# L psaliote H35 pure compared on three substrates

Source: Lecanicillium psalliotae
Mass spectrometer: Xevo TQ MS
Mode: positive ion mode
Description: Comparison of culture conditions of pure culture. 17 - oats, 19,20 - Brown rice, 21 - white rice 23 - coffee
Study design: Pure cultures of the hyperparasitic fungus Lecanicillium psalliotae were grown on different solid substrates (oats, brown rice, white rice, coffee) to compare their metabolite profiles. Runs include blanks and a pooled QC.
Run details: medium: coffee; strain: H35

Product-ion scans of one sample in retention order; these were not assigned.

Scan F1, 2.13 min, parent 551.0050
135.0352 / 23, 141.0549 / 29, 145.0334 / 61, 163.0339 / 100, 163.0456 / 72, 236.0358 / 23, 259.0168 / 23, 295.1429 / 40, 331.0717 / 33, 379.0610 / 34, 399.0398 / 36, 403.0198 / 27, 408.0159 / 45, 432.0387 / 25, 507.0692 / 32, 510.0758 / 23, 514.1324 / 29, 532.1998 / 31

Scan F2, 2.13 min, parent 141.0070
100.9559 / 4, 102.0162 / 5, 126.0313 / 100, 127.0360 / 10, 128.0372 / 4

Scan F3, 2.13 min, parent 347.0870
136.0628 / 50, 264.9836 / 37, 266.0100 / 45, 286.1092 / 47, 286.1555 / 40, 288.0845 / 33, 301.1116 / 56, 302.1041 / 34, 306.0518 / 43, 309.9997 / 34, 310.1346 / 35, 328.0862 / 56, 328.1118 / 49, 328.1331 / 32, 330.0999 / 99, 330.1358 / 100, 331.1320 / 50, 332.1171 / 85

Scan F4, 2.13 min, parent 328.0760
122.0608 / 15, 282.1123 / 16, 284.0923 / 44, 285.0962 / 18, 285.1118 / 15, 286.1043 / 30, 290.0126 / 16, 292.1058 / 15, 310.1065 / 100, 311.0811 / 14, 311.1046 / 56, 312.0884 / 73, 312.1214 / 25, 313.0908 / 14, 313.1263 / 15, 314.0862 / 21, 314.1112 / 19, 328.0772 / 48

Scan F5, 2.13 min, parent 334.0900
163.0404 / 56, 200.9865 / 21, 248.9842 / 31, 288.0883 / 21, 288.1187 / 28, 292.1068 / 30, 293.0196 / 21, 294.0400 / 30, 294.9909 / 35, 303.1001 / 26, 316.0792 / 37, 316.1148 / 100, 317.1199 / 30, 317.1528 / 26, 318.0924 / 30, 318.1347 / 61, 319.0588 / 31, 319.1232 / 30

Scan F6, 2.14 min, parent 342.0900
281.0785 / 24, 288.0962 / 22, 297.0904 / 27, 298.0999 / 20, 299.1457 / 35, 301.0777 / 24, 302.0859 / 29, 302.1073 / 25, 304.0053 / 21, 304.0215 / 26, 323.1001 / 24, 324.0883 / 62, 324.1220 / 31, 325.1343 / 24, 326.1022 / 100, 326.1310 / 33, 327.0985 / 21, 328.1159 / 29

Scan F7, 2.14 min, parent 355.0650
163.0409 / 41, 254.8660 / 38, 285.9905 / 20, 295.0423 / 23, 298.1015 / 25, 312.1365 / 30, 315.0453 / 28, 315.9832 / 33, 315.9986 / 21, 316.0565 / 26, 337.0598 / 26, 337.1563 / 26, 338.1152 / 100, 339.0991 / 46, 340.0767 / 25, 340.1071 / 58, 340.1259 / 57, 341.1167 / 21

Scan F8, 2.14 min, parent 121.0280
66.0290 / 38, 92.0544 / 64, 93.0617 / 44, 94.0266 / 20, 94.0357 / 16, 94.0657 / 61, 95.0279 / 43, 96.0738 / 25, 104.0485 / 57, 106.0679 / 100, 107.0632 / 19, 112.0431 / 47

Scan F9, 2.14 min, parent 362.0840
181.0956 / 32, 209.0164 / 31, 214.0863 / 31, 238.0729 / 32, 253.0735 / 29, 281.9990 / 39, 306.0236 / 55, 320.1025 / 29, 323.0407 / 54, 328.1046 / 31, 343.1253 / 55, 344.1078 / 66, 344.1206 / 39, 344.1439 / 41, 345.0789 / 31, 345.1101 / 100, 346.1262 / 41, 348.0892 / 35

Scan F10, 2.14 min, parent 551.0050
135.0430 / 28, 145.0270 / 48, 163.0390 / 100, 164.0408 / 55, 212.9802 / 25, 326.9915 / 23, 345.0560 / 23, 349.0297 / 36, 353.0447 / 23, 364.0532 / 24, 380.9239 / 23, 393.0514 / 67, 411.0674 / 33, 419.3548 / 27, 452.0241 / 34, 460.0817 / 24, 474.1120 / 28, 536.1937 / 24

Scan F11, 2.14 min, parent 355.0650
95.0523 / 33, 163.0372 / 62, 254.8725 / 47, 268.0919 / 41, 294.1396 / 43, 295.0686 / 65, 298.1093 / 34, 310.1126 / 33, 315.0909 / 63, 315.9930 / 40, 316.0426 / 53, 336.1265 / 47, 337.0417 / 33, 338.0992 / 48, 338.1243 / 47, 340.0984 / 71, 340.1229 / 100, 341.0674 / 38

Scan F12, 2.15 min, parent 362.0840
188.0713 / 32, 199.0839 / 47, 236.1000 / 27, 261.9573 / 23, 281.0243 / 29, 282.0003 / 28, 299.0924 / 27, 306.0267 / 52, 316.1232 / 24, 318.1161 / 29, 324.0383 / 23, 344.1166 / 100, 344.1711 / 30, 345.1161 / 52, 345.1351 / 27, 346.1306 / 39, 347.1241 / 23, 362.0810 / 36

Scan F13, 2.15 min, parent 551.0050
135.0380 / 16, 163.0382 / 100, 170.9755 / 21, 213.1640 / 12, 256.0096 / 23, 291.0330 / 13, 295.0429 / 23, 375.0661 / 13, 393.0428 / 19, 411.0677 / 15, 418.0735 / 12, 422.9902 / 12, 487.1472 / 12, 493.1900 / 15, 506.0836 / 16, 510.0912 / 17, 535.0324 / 15, 535.4942 / 37

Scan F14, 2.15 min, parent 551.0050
117.0286 / 14, 136.0414 / 10, 145.0258 / 28, 147.0764 / 12, 148.0478 / 13, 152.9817 / 14, 163.0398 / 100, 164.0401 / 20, 305.0173 / 18, 315.0525 / 12, 347.0522 / 11, 386.1655 / 20, 393.0459 / 46, 476.2237 / 10, 508.0931 / 12, 518.0988 / 11, 532.0831 / 11, 535.1926 / 12

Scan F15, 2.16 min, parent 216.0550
108.0455 / 46, 159.0672 / 84, 160.0748 / 37, 172.0734 / 70, 174.0527 / 40, 174.0922 / 37, 176.0741 / 46, 188.0708 / 70, 188.1095 / 30, 189.1072 / 36, 190.0822 / 38, 198.0553 / 64, 198.0896 / 41, 200.0700 / 100, 201.0462 / 66, 201.0764 / 52, 202.0474 / 52, 203.0601 / 37

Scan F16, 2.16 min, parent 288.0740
163.0347 / 26, 181.0708 / 52, 228.1022 / 19, 230.0853 / 19, 232.0966 / 15, 244.0990 / 35, 246.1109 / 17, 246.9911 / 12, 269.1020 / 17, 270.0739 / 47, 270.1113 / 56, 271.1059 / 25, 272.0920 / 100, 272.1317 / 29, 273.0916 / 36, 273.1152 / 13, 274.0638 / 12, 274.1077 / 24

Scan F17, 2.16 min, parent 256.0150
122.0623 / 27, 176.9645 / 38, 199.0867 / 24, 212.0692 / 27, 213.0451 / 61, 214.0849 / 27, 214.0958 / 27, 215.0838 / 48, 217.0961 / 22, 217.9928 / 23, 218.0862 / 29, 228.0732 / 40, 229.0729 / 25, 229.0964 / 30, 238.0817 / 35, 238.1080 / 22, 240.1030 / 24, 242.0795 / 100

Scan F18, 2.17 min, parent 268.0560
161.0678 / 42, 162.0545 / 20, 187.9574 / 56, 193.0845 / 21, 197.0824 / 22, 207.1118 / 47, 208.0977 / 61, 226.0860 / 21, 228.0985 / 22, 229.9869 / 27, 236.0860 / 33, 240.1005 / 29, 249.1177 / 20, 250.0691 / 23, 250.1109 / 100, 252.1281 / 28, 253.0943 / 22, 253.1152 / 29

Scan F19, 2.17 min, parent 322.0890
153.1044 / 35, 163.0406 / 96, 205.1039 / 36, 209.0945 / 65, 261.0949 / 97, 262.1028 / 30, 282.0026 / 32, 283.0572 / 46, 285.0976 / 66, 293.1103 / 46, 303.1096 / 100, 303.1322 / 36, 304.1193 / 72, 305.1052 / 30, 306.0981 / 37, 306.1253 / 84, 307.1400 / 36, 308.1129 / 32

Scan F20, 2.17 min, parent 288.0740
181.0698 / 28, 205.9953 / 16, 214.0840 / 14, 229.0967 / 14, 230.0803 / 14, 243.1102 / 17, 244.0962 / 24, 245.0790 / 14, 269.0839 / 14, 269.1006 / 20, 270.0796 / 38, 270.1125 / 50, 271.1120 / 35, 272.0906 / 100, 272.1284 / 23, 273.0909 / 38, 273.1241 / 35, 274.1161 / 23

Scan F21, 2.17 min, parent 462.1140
163.0382 / 13, 177.0627 / 6, 270.0749 / 100, 271.0767 / 25, 288.9974 / 8, 290.9930 / 6, 317.9477 / 7, 360.1066 / 8, 379.0138 / 10, 380.0094 / 11, 420.0564 / 12, 421.0458 / 6, 423.0060 / 10, 423.0259 / 8, 424.0366 / 12, 444.1764 / 11, 445.1854 / 13, 447.1721 / 6

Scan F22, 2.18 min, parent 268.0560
151.0848 / 20, 187.9564 / 66, 188.9668 / 18, 189.1075 / 21, 189.9772 / 19, 190.0844 / 27, 207.1160 / 21, 208.1077 / 30, 226.0817 / 18, 228.9787 / 19, 236.0961 / 29, 240.0997 / 32, 242.0853 / 20, 249.1207 / 33, 250.1033 / 100, 250.1161 / 28, 252.1210 / 33, 268.0557 / 50

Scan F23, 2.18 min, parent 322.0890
96.0475 / 19, 163.0401 / 47, 209.0897 / 19, 234.1078 / 18, 262.1087 / 18, 276.1241 / 18, 283.0634 / 17, 285.1046 / 17, 290.0998 / 38, 290.1395 / 21, 304.1166 / 100, 305.1211 / 29, 306.1016 / 36, 306.1343 / 48, 307.1045 / 23, 308.0930 / 18, 308.1115 / 23, 322.0938 / 33

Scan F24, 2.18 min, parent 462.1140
135.0812 / 11, 163.0397 / 15, 179.0257 / 6, 205.0977 / 6, 214.0876 / 6, 270.0761 / 100, 288.0862 / 15, 341.9789 / 11, 362.9780 / 9, 379.0074 / 12, 416.1256 / 12, 418.1490 / 8, 423.0232 / 7, 423.0559 / 6, 425.0074 / 9, 435.1502 / 7, 444.1468 / 12, 447.1341 / 6

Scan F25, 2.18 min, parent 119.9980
65.0369 / 21, 68.0523 / 17, 79.0192 / 22, 92.0461 / 26, 94.0281 / 100, 94.0673 / 17, 95.0439 / 13, 104.0453 / 13, 105.0607 / 13, 108.0464 / 23, 112.0380 / 30

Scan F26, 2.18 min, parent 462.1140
137.0667 / 6, 163.0406 / 7, 270.0753 / 100, 270.0954 / 9, 271.0705 / 18, 271.0876 / 9, 271.1418 / 8, 273.0975 / 7, 288.0862 / 11, 289.1320 / 9, 300.1062 / 9, 368.9406 / 7, 379.0065 / 11, 399.0203 / 7, 401.3154 / 6, 444.1214 / 8, 444.1496 / 7, 446.1373 / 13

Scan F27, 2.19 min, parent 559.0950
89.0398 / 4, 117.0342 / 9, 135.0450 / 17, 145.0279 / 29, 146.0318 / 4, 163.0393 / 100, 164.0423 / 6, 330.9915 / 5, 363.0176 / 5, 378.9895 / 11, 391.0078 / 8, 407.0238 / 4, 409.0197 / 47, 410.0257 / 8, 411.0241 / 12, 413.0160 / 5, 427.0288 / 3, 553.0437 / 3

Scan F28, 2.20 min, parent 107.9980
107.0412 / 20, 107.0519 / 94, 108.0510 / 100, 108.0688 / 64, 108.0801 / 29

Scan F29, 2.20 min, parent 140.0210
80.9491 / 21, 98.9640 / 34, 100.9574 / 36, 101.0396 / 19, 103.0538 / 22, 114.0394 / 82, 115.0553 / 100, 117.0568 / 21, 122.0601 / 43, 129.0567 / 24, 129.9574 / 30

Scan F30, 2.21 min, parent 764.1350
163.0387 / 39, 164.0440 / 12, 277.9805 / 9, 302.9916 / 15, 330.9916 / 13, 345.0020 / 11, 346.0078 / 9, 362.0021 / 11, 363.0234 / 18, 373.0023 / 15, 378.9889 / 19, 390.0103 / 10, 391.0125 / 18, 409.0186 / 100, 410.0266 / 32, 411.0238 / 17, 427.0278 / 16, 428.0305 / 12

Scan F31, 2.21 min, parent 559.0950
117.0335 / 11, 135.0452 / 12, 145.0293 / 23, 163.0391 / 100, 164.0422 / 9, 302.9922 / 5, 330.9840 / 3, 331.0009 / 3, 363.0126 / 5, 378.9904 / 12, 379.9923 / 4, 391.0107 / 5, 408.0275 / 4, 409.0224 / 49, 410.0258 / 11, 411.0219 / 11, 413.0187 / 3, 427.0323 / 3

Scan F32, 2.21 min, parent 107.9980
107.0464 / 25, 107.0532 / 79, 107.0663 / 27, 108.0464 / 17, 108.0579 / 100, 108.0693 / 37, 108.0863 / 26

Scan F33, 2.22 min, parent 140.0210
94.0630 / 31, 94.0720 / 27, 95.0482 / 42, 98.9620 / 24, 99.0219 / 48, 102.0123 / 26, 114.0517 / 25, 115.0503 / 35, 115.0624 / 24, 118.0339 / 21, 121.9756 / 24, 122.0599 / 100, 124.0712 / 22, 126.0258 / 52, 129.9528 / 34

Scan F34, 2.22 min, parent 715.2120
163.0389 / 3, 169.0478 / 11, 199.0791 / 9, 360.1064 / 6, 361.1106 / 100, 362.1145 / 21

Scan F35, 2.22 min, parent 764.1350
145.0319 / 22, 163.0389 / 53, 275.9711 / 18, 276.9717 / 14, 296.0959 / 15, 302.9965 / 23, 326.9952 / 18, 330.9927 / 17, 346.0192 / 21, 361.9932 / 15, 364.0190 / 31, 379.9992 / 23, 409.0204 / 100, 410.0309 / 43, 411.0293 / 54, 412.0363 / 17, 469.0414 / 15, 495.0475 / 15

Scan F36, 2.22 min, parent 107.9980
106.0645 / 100

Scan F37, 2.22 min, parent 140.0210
80.9440 / 17, 89.0351 / 29, 94.0631 / 39, 98.9601 / 27, 100.9592 / 23, 101.9508 / 19, 102.0123 / 36, 115.0517 / 100, 116.0605 / 24, 117.0608 / 32, 121.0211 / 23, 122.0577 / 67, 124.0368 / 29, 125.0381 / 17, 125.0489 / 41, 126.0337 / 32, 127.0528 / 27, 128.0712 / 53

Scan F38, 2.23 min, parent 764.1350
135.0490 / 10, 145.0284 / 25, 163.0392 / 66, 164.0452 / 13, 216.9551 / 11, 277.9902 / 10, 302.9987 / 19, 304.0008 / 12, 330.9843 / 16, 361.9958 / 18, 372.9940 / 15, 378.9837 / 33, 391.0099 / 14, 409.0220 / 100, 410.0271 / 55, 411.0201 / 17, 411.0439 / 10, 412.0388 / 13

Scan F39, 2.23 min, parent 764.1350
145.0249 / 29, 163.0391 / 55, 164.0386 / 13, 302.9939 / 17, 330.9941 / 21, 345.0049 / 12, 361.9793 / 15, 363.0080 / 15, 363.0219 / 12, 373.0002 / 15, 377.9838 / 15, 378.9887 / 51, 379.9937 / 25, 391.0088 / 16, 409.0205 / 100, 410.0241 / 87, 411.0339 / 26, 412.0384 / 13

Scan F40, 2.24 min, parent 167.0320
121.0764 / 100, 122.0832 / 29, 123.0892 / 12, 141.0691 / 3, 148.0754 / 4, 149.0712 / 31, 150.0578 / 12

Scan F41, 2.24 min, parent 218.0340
137.0482 / 37, 141.0097 / 32, 148.0782 / 31, 162.0862 / 36, 174.0531 / 39, 174.0906 / 34, 175.0845 / 42, 176.0721 / 83, 188.0706 / 50, 190.0872 / 95, 192.1135 / 50, 200.0688 / 50, 201.0480 / 64, 201.1048 / 40, 202.0531 / 51, 202.0862 / 100, 203.0853 / 31, 216.0655 / 38

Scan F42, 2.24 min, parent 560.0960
89.0383 / 4, 117.0335 / 8, 135.0443 / 15, 145.0280 / 25, 163.0399 / 100, 164.0423 / 10, 302.9975 / 5, 326.9987 / 3, 330.9854 / 5, 363.0148 / 5, 378.9895 / 19, 379.9910 / 4, 391.0141 / 6, 409.0215 / 45, 410.0146 / 8, 410.0375 / 5, 411.0220 / 15, 413.0170 / 6

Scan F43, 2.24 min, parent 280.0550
173.0533 / 5, 201.0459 / 100, 202.0497 / 14, 220.0959 / 5, 262.1088 / 13, 264.1252 / 8

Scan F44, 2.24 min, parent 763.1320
145.0285 / 14, 163.0392 / 59, 302.9958 / 28, 328.0011 / 19, 329.0091 / 11, 345.0073 / 20, 362.0021 / 15, 364.0070 / 15, 377.9802 / 23, 378.9851 / 30, 380.0049 / 16, 391.0096 / 18, 408.0143 / 31, 409.0198 / 100, 410.0257 / 49, 495.0549 / 13, 526.0391 / 10, 570.0466 / 10

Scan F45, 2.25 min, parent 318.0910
100.0464 / 7, 115.0379 / 9, 159.0619 / 13, 159.0726 / 12, 160.0645 / 16, 176.0945 / 20, 177.0952 / 14, 216.1220 / 65, 217.1267 / 100, 218.1269 / 13, 260.0891 / 8, 274.1101 / 9, 300.1180 / 38, 301.1280 / 13, 302.1003 / 14, 303.1368 / 11, 304.1259 / 8, 318.0929 / 30

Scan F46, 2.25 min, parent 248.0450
122.0598 / 24, 148.0769 / 29, 160.0744 / 39, 174.0920 / 49, 176.0715 / 32, 188.0698 / 61, 190.0879 / 100, 191.0940 / 23, 192.1062 / 37, 203.0867 / 24, 204.1049 / 26, 208.0977 / 93, 229.1024 / 44, 230.0825 / 82, 230.1210 / 56, 231.0718 / 33, 232.0925 / 85, 248.0483 / 25

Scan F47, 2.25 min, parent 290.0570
192.1008 / 21, 229.0975 / 36, 230.0811 / 24, 232.0990 / 27, 243.1138 / 26, 244.0964 / 36, 245.1009 / 19, 248.0950 / 20, 256.0993 / 19, 258.0760 / 28, 271.1095 / 38, 272.0892 / 100, 272.1333 / 46, 273.0943 / 22, 274.0776 / 22, 274.1082 / 92, 275.1058 / 36, 276.0861 / 18

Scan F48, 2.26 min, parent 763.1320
135.0409 / 15, 145.0290 / 20, 163.0399 / 75, 302.9975 / 17, 304.0031 / 16, 330.9897 / 13, 363.0193 / 14, 377.9816 / 23, 378.9855 / 24, 379.9940 / 12, 391.0158 / 18, 392.0087 / 13, 408.0171 / 25, 409.0208 / 100, 410.0296 / 38, 411.0290 / 11, 427.0339 / 18, 526.0396 / 12

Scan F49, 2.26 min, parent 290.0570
176.0744 / 27, 230.0850 / 43, 232.0968 / 24, 243.1155 / 26, 244.0902 / 42, 244.1072 / 24, 246.1157 / 52, 258.0788 / 47, 263.1370 / 25, 271.1087 / 48, 272.0911 / 89, 272.1107 / 27, 273.0978 / 34, 273.1230 / 31, 274.0804 / 23, 274.1074 / 100, 275.1038 / 35, 276.0872 / 24

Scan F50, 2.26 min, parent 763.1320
135.0407 / 19, 145.0262 / 16, 163.0402 / 59, 217.9644 / 12, 275.9751 / 14, 302.9974 / 24, 330.9879 / 16, 363.0150 / 10, 377.9816 / 15, 378.9916 / 26, 379.9882 / 12, 391.0077 / 13, 408.0152 / 26, 409.0225 / 100, 410.0277 / 39, 411.0356 / 11, 427.0257 / 11, 526.0416 / 14

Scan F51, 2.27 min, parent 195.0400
110.0716 / 7, 138.0667 / 100, 139.0692 / 7

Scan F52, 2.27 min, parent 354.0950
87.0443 / 3, 136.0609 / 8, 162.0779 / 19, 180.0891 / 8, 204.0817 / 3, 222.0981 / 100, 223.1008 / 16, 294.0706 / 2, 336.1418 / 4, 338.1083 / 5, 340.1218 / 4, 354.0970 / 6

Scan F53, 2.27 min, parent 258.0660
150.0573 / 33, 174.0547 / 24, 199.0853 / 29, 200.0670 / 24, 214.0833 / 88, 216.1046 / 44, 217.0993 / 29, 218.0856 / 35, 230.0797 / 28, 230.1234 / 33, 232.0974 / 24, 240.1005 / 41, 241.0952 / 48, 242.0795 / 100, 242.1044 / 24, 242.1178 / 74, 243.0867 / 57, 244.0960 / 58

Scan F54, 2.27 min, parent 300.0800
188.0694 / 12, 216.9588 / 100, 217.9632 / 28, 234.9676 / 20, 242.0852 / 13, 254.0772 / 9, 256.1294 / 10, 257.9849 / 59, 258.1120 / 18, 271.1037 / 10, 272.0871 / 13, 282.0775 / 13, 282.1156 / 33, 283.1076 / 16, 284.0899 / 35, 284.1328 / 19, 286.1089 / 46, 300.0836 / 95

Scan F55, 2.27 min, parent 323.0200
276.1288 / 29, 277.1597 / 22, 279.0655 / 30, 283.0631 / 43, 283.1102 / 29, 284.0897 / 25, 284.1050 / 27, 285.1026 / 71, 290.0966 / 22, 295.0625 / 100, 296.0587 / 24, 304.1107 / 60, 304.1439 / 41, 305.1118 / 61, 306.1017 / 67, 306.1286 / 45, 308.1084 / 40, 308.1377 / 24

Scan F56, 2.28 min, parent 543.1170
135.0457 / 11, 145.0271 / 27, 146.0302 / 7, 163.0401 / 100, 249.0137 / 7, 278.1399 / 7, 337.1751 / 6, 353.0722 / 6, 377.0650 / 8, 378.0737 / 7, 395.0835 / 23, 460.1148 / 9, 481.0792 / 10, 526.2085 / 6, 527.1663 / 6, 528.1638 / 6, 539.1085 / 16, 540.2861 / 8

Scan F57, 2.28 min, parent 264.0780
147.0519 / 6, 162.0544 / 5, 162.0785 / 27, 202.0850 / 8, 204.1013 / 13, 206.0740 / 6, 217.1042 / 8, 218.0777 / 13, 220.0981 / 5, 235.1180 / 5, 246.0782 / 14, 246.1071 / 17, 246.1216 / 9, 247.1039 / 8, 248.0958 / 11, 248.1281 / 21, 249.0913 / 6, 264.0803 / 100

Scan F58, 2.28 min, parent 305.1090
178.0816 / 15, 190.0900 / 21, 244.0983 / 32, 244.1307 / 17, 245.1335 / 17, 260.0966 / 15, 260.1653 / 14, 265.0557 / 22, 272.0940 / 14, 274.1059 / 14, 286.1074 / 100, 287.1089 / 29, 288.0844 / 43, 288.1212 / 65, 289.1181 / 36, 290.0899 / 20, 290.1062 / 38, 290.1363 / 37

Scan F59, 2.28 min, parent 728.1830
135.0432 / 11, 145.0278 / 9, 163.0372 / 32, 169.0440 / 10, 195.0801 / 10, 251.9753 / 8, 257.1974 / 10, 333.0436 / 13, 361.1082 / 75, 373.0471 / 16, 375.1261 / 100, 377.0687 / 8, 377.0882 / 12, 410.9887 / 8, 539.1059 / 12, 567.0887 / 14, 585.1083 / 12, 711.1357 / 10

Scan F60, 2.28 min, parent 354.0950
136.0598 / 5, 162.0769 / 10, 180.0824 / 5, 190.0888 / 4, 222.0979 / 100, 223.1010 / 15, 308.0974 / 3, 312.1381 / 3, 318.1404 / 3, 322.0856 / 4, 335.1455 / 3, 336.1405 / 4, 337.1272 / 5, 337.1561 / 3, 338.1051 / 3, 338.1351 / 3, 339.0959 / 3, 339.1339 / 5
